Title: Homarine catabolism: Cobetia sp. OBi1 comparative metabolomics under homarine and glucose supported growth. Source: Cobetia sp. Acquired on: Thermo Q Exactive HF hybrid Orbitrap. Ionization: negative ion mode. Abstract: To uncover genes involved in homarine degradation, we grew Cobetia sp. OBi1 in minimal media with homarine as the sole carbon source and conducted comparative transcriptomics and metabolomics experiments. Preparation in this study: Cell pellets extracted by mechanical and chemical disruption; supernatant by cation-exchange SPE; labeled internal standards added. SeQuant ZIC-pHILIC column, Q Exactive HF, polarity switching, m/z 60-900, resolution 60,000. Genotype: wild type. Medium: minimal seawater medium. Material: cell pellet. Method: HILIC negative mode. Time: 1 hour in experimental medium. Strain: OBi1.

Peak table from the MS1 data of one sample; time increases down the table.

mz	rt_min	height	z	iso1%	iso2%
98.024	1.97	2.9e5	-	-	-
107.024	1.97	1.2e5	-	-	-
135.035	1.97	4.7e4	-	-	-
63.991	1.97	4.6e4	-	-	-
159.011	1.97	4.2e4	-	-	-
366.035	1.97	2.9e4	-	-	-
61.115	1.98	1.9e5	-	-	-
149.060	1.98	1.4e5	-	-	-
212.876	1.98	8.4e4	-	-	-
211.277	1.98	7.1e4	-	-	-
91.039	1.98	4.7e4	-	-	-
120.030	1.98	3.6e4	-	-	-
180.033	2.00	1.8e5	-	-	-
215.110	2.00	7.9e4	-	-	-
199.097	2.00	6.6e4	-	-	-
146.096	2.00	4.1e4	-	-	-
152.046	2.00	3.4e4	-	-	-
296.142	2.02	5.5e4	-	-	-
142.050	2.02	3.8e4	-	-	-
258.080	2.02	3.7e4	-	-	-
157.011	2.04	7.4e4	-	-	-
414.876	2.04	3.2e4	-	-	-
94.037	2.04	3.0e4	-	-	-
171.011	2.05	9.6e4	-	-	-
149.076	2.05	7.7e4	-	-	-
127.039	2.05	4.8e4	-	-	-
234.932	2.05	4.3e4	-	-	-
129.029	2.05	4.2e4	-	-	-
431.229	2.05	4.2e4	-	-	-
474.286	2.05	4.0e4	-	-	-
61.998	2.07	1.4e5	-	-	-
154.086	2.07	1.2e5	-	-	-
113.060	2.07	4.6e4	-	-	-
131.070	2.09	2.7e5	-	-	-
167.057	2.09	9.6e4	-	-	-
164.034	2.09	6.6e4	-	-	-
103.998	2.09	3.2e4	-	-	-
76.987	2.11	2.4e5	-	-	-
212.018	2.11	9.3e4	-	-	-
214.144	2.11	6.9e4	-	-	-
